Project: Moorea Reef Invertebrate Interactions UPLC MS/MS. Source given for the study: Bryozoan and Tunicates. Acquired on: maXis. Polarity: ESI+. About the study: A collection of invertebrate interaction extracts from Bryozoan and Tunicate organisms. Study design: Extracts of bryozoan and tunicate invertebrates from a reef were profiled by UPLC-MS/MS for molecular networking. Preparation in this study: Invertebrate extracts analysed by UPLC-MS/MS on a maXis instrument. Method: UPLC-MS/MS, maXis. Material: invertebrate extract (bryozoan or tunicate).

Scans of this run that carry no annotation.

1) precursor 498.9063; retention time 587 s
67.101, 235 / 116.048, 281 / 123.116, 170 / 157.997, 138 / 158.962, 999 / 159.960, 147 / 179.101, 157 / 226.949, 990 / 227.953, 138 / 268.086, 147 / 318.276, 134 / 366.891, 166 / 367.902, 193 / 371.159, 203 / 383.195, 166 / 387.235, 147 / 429.373, 166 / 497.354, 152

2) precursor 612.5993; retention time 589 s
63.930, 266 / 92.114, 225 / 95.089, 241 / 122.079, 251 / 140.957, 277 / 146.116, 225 / 283.259, 512 / 301.182, 230 / 311.296, 999 / 328.321, 323 / 329.321, 236 / 356.354, 548 / 393.298, 251 / 435.278, 261 / 490.538, 230 / 550.556, 405 / 557.497, 246 / 609.551, 236

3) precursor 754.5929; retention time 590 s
159.112, 315 / 164.006, 330 / 184.071, 327 / 226.948, 299 / 257.224, 999 / 258.225, 275 / 274.251, 428 / 275.236, 631 / 300.287, 674 / 359.256, 607 / 360.263, 359 / 396.342, 502 / 556.506, 301 / 558.530, 265 / 574.512, 662 / 575.520, 394 / 717.473, 284 / 736.572, 256

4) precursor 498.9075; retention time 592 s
90.981, 344 / 105.961, 286 / 144.933, 242 / 158.961, 999 / 159.967, 248 / 160.963, 255 / 182.084, 229 / 184.888, 235 / 195.097, 248 / 226.951, 719 / 227.962, 235 / 247.139, 267 / 290.116, 242 / 301.731, 261 / 388.406, 255 / 425.347, 261 / 457.276, 299 / 497.309, 433

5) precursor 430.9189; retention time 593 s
130.050, 131 / 145.103, 178 / 147.116, 188 / 154.175, 164 / 158.962, 999 / 159.965, 249 / 165.005, 131 / 165.087, 122 / 166.098, 202 / 226.950, 347 / 234.157, 150 / 237.257, 131 / 311.311, 216 / 312.293, 169 / 313.286, 117 / 318.362, 117 / 429.171, 216 / 429.344, 160

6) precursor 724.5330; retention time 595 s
120.961, 230 / 159.116, 218 / 184.075, 375 / 191.177, 214 / 198.973, 246 / 225.116, 210 / 284.299, 242 / 379.217, 210 / 561.515, 226 / 583.503, 262 / 587.540, 250 / 668.495, 222 / 681.475, 443 / 682.477, 262 / 720.477, 210 / 721.482, 999 / 722.493, 455 / 722.539, 302

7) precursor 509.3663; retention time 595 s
123.114, 329 / 162.937, 311 / 167.182, 268 / 256.261, 317 / 283.259, 250 / 329.173, 341 / 335.172, 256 / 371.160, 256 / 372.183, 262 / 374.243, 299 / 397.231, 603 / 398.239, 500 / 399.162, 323 / 421.247, 286 / 469.334, 493 / 501.849, 317 / 507.419, 311 / 509.362, 999

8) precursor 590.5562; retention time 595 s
109.107, 203 / 123.039, 187 / 158.966, 211 / 197.083, 297 / 259.171, 180 / 269.143, 183 / 283.262, 464 / 284.295, 722 / 285.295, 363 / 312.321, 492 / 319.090, 195 / 338.363, 304 / 365.344, 211 / 407.337, 203 / 462.446, 187 / 587.465, 277 / 587.567, 203 / 590.548, 999

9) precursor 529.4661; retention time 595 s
123.116, 999 / 142.988, 460 / 169.085, 494 / 197.074, 538 / 199.121, 483 / 220.168, 505 / 226.946, 595 / 226.976, 460 / 275.137, 438 / 283.260, 606 / 313.300, 471 / 342.270, 538 / 345.272, 460 / 364.275, 538 / 374.223, 471 / 375.224, 483 / 381.348, 595 / 527.435, 684

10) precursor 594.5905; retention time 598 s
153.086, 73 / 158.961, 84 / 256.259, 195 / 283.139, 102 / 283.262, 250 / 284.265, 122 / 284.297, 102 / 296.356, 77 / 312.187, 102 / 337.303, 77 / 338.340, 691 / 339.349, 140 / 365.339, 89 / 466.240, 82 / 535.565, 82 / 591.545, 110 / 592.360, 97 / 594.583, 999

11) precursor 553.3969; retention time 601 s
162.945, 154 / 191.147, 130 / 197.073, 130 / 219.808, 154 / 240.268, 148 / 271.274, 183 / 283.267, 183 / 310.318, 133 / 311.292, 987 / 313.178, 999 / 335.212, 130 / 336.145, 130 / 415.312, 151 / 497.394, 163 / 550.498, 130 / 550.632, 322 / 551.355, 228 / 551.626, 313

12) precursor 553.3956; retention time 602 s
90.006, 82 / 122.103, 74 / 216.923, 77 / 226.944, 136 / 263.205, 82 / 283.261, 178 / 311.227, 80 / 311.293, 236 / 312.168, 82 / 313.179, 999 / 314.181, 164 / 389.353, 96 / 493.203, 80 / 550.623, 237 / 550.654, 136 / 551.361, 154 / 551.627, 103 / 553.390, 207

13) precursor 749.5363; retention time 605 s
131.089, 458 / 133.098, 467 / 161.100, 486 / 164.003, 448 / 165.087, 673 / 184.071, 999 / 269.133, 448 / 341.211, 458 / 359.257, 607 / 360.255, 644 / 392.290, 523 / 475.216, 458 / 517.430, 663 / 609.525, 486 / 688.536, 598 / 708.496, 700 / 746.506, 906 / 747.497, 495

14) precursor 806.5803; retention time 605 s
120.965, 90 / 152.083, 85 / 178.155, 83 / 184.073, 999 / 185.079, 139 / 208.001, 136 / 226.949, 163 / 257.272, 74 / 258.902, 75 / 276.270, 78 / 291.218, 83 / 294.926, 75 / 330.174, 74 / 361.275, 80 / 363.335, 80 / 685.524, 102 / 784.536, 82 / 802.574, 107

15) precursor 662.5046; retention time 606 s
109.100, 94 / 149.132, 92 / 226.950, 217 / 227.954, 92 / 231.081, 102 / 284.271, 102 / 299.259, 143 / 339.329, 96 / 460.882, 94 / 472.293, 106 / 488.021, 102 / 520.500, 249 / 521.506, 118 / 550.357, 141 / 577.089, 108 / 582.861, 104 / 600.480, 151 / 662.498, 999

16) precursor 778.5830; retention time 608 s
121.099, 281 / 150.125, 267 / 184.076, 819 / 203.171, 262 / 207.214, 252 / 226.951, 437 / 242.924, 296 / 387.289, 999 / 392.287, 470 / 469.320, 267 / 493.993, 276 / 595.476, 257 / 597.510, 320 / 647.557, 616 / 723.517, 247 / 739.551, 242 / 775.535, 286 / 776.526, 562

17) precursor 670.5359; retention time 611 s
135.116, 469 / 158.964, 846 / 207.066, 560 / 209.077, 928 / 213.078, 652 / 214.076, 489 / 226.955, 510 / 253.074, 479 / 273.162, 510 / 291.114, 449 / 294.940, 479 / 309.134, 530 / 358.307, 459 / 466.408, 479 / 500.481, 591 / 518.497, 642 / 668.665, 999 / 668.725, 591

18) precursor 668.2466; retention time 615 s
226.951, 999 / 242.927, 607 / 251.233, 675 / 269.121, 783 / 335.201, 594 / 348.197, 716 / 353.181, 621 / 369.364, 594 / 381.231, 594 / 430.921, 594 / 455.084, 850 / 490.401, 607 / 492.879, 756 / 584.538, 567 / 602.539, 580 / 624.530, 594 / 666.453, 918 / 666.643, 689

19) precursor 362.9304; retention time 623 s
90.974, 460 / 136.044, 286 / 158.964, 999 / 159.970, 340 / 164.987, 246 / 180.985, 346 / 203.109, 160 / 217.116, 306 / 217.212, 107 / 226.950, 233 / 296.119, 320 / 299.211, 240 / 301.144, 206 / 302.225, 80 / 361.220, 60

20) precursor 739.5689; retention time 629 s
184.075, 606 / 226.949, 834 / 263.127, 174 / 305.057, 180 / 359.274, 171 / 361.273, 999 / 362.271, 375 / 378.276, 294 / 430.910, 273 / 489.975, 186 / 575.422, 339 / 576.423, 234 / 597.536, 186 / 663.043, 183 / 670.498, 228 / 671.510, 183 / 680.449, 171 / 739.564, 531

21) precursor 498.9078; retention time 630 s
46.000, 100 / 90.977, 188 / 93.883, 84 / 107.878, 94 / 148.817, 111 / 158.964, 999 / 184.884, 80 / 193.083, 82 / 226.951, 715 / 226.980, 195 / 230.924, 86 / 239.121, 104 / 251.042, 96 / 361.269, 86 / 371.202, 80 / 491.937, 86 / 496.310, 86 / 497.294, 151

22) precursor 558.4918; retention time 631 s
101.061, 161 / 135.119, 142 / 216.923, 170 / 218.920, 120 / 226.953, 234 / 259.040, 147 / 273.024, 134 / 279.198, 159 / 283.261, 278 / 295.125, 122 / 307.188, 131 / 311.292, 192 / 371.161, 134 / 552.883, 145 / 555.336, 139 / 555.471, 281 / 556.905, 164 / 558.487, 999

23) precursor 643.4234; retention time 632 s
88.117, 47 / 158.960, 47 / 226.868, 46 / 226.953, 71 / 365.123, 41 / 375.307, 39 / 399.875, 38 / 429.692, 40 / 463.302, 80 / 464.315, 47 / 473.099, 41 / 554.436, 37 / 575.429, 999 / 576.435, 354 / 576.486, 51 / 577.439, 122 / 641.442, 81 / 641.502, 54

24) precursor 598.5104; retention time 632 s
109.065, 539 / 110.069, 185 / 125.157, 185 / 133.099, 193 / 135.082, 226 / 150.137, 263 / 158.960, 214 / 181.051, 999 / 193.078, 189 / 221.123, 189 / 226.952, 493 / 312.337, 206 / 339.346, 230 / 362.942, 354 / 502.880, 214 / 595.586, 477 / 596.507, 193 / 596.585, 271

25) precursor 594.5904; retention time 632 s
111.081, 130 / 165.054, 186 / 181.044, 370 / 182.052, 130 / 213.219, 164 / 216.932, 147 / 239.007, 164 / 280.116, 138 / 283.264, 372 / 294.941, 135 / 337.223, 135 / 338.342, 336 / 338.393, 172 / 351.122, 166 / 499.390, 138 / 526.323, 181 / 591.391, 147 / 594.582, 999

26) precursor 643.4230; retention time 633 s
158.973, 76 / 175.939, 82 / 179.178, 76 / 204.141, 94 / 227.969, 69 / 246.237, 81 / 264.270, 72 / 284.273, 79 / 362.913, 83 / 480.794, 78 / 537.878, 79 / 575.430, 999 / 576.435, 243 / 639.652, 75 / 640.609, 91 / 641.167, 72 / 641.532, 86 / 641.615, 109

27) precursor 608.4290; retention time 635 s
200.954, 111 / 248.260, 113 / 256.255, 203 / 264.306, 109 / 266.279, 98 / 270.976, 98 / 283.264, 425 / 284.278, 191 / 287.243, 105 / 296.263, 121 / 309.282, 101 / 365.334, 96 / 381.302, 101 / 383.292, 107 / 543.228, 92 / 561.523, 92 / 606.387, 105 / 608.421, 999

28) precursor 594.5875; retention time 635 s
97.103, 154 / 100.111, 157 / 123.045, 139 / 131.086, 213 / 137.130, 142 / 244.125, 170 / 279.330, 139 / 283.263, 999 / 311.302, 170 / 312.326, 166 / 312.336, 191 / 338.336, 512 / 339.342, 176 / 340.352, 154 / 462.784, 145 / 503.418, 166 / 545.381, 133 / 594.583, 903

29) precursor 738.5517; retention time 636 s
132.086, 156 / 152.152, 176 / 164.016, 159 / 184.071, 820 / 190.244, 166 / 204.188, 163 / 226.979, 166 / 281.298, 159 / 285.111, 159 / 293.284, 163 / 361.272, 999 / 362.276, 262 / 363.286, 159 / 370.356, 163 / 378.277, 302 / 470.519, 156 / 485.319, 156 / 597.521, 206

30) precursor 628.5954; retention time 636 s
90.978, 392 / 159.114, 321 / 218.919, 300 / 238.254, 507 / 270.280, 314 / 283.260, 999 / 284.272, 906 / 311.297, 720 / 312.302, 371 / 313.308, 293 / 318.295, 307 / 322.889, 392 / 328.265, 357 / 353.907, 293 / 477.969, 307 / 581.384, 350 / 625.534, 335 / 626.537, 478
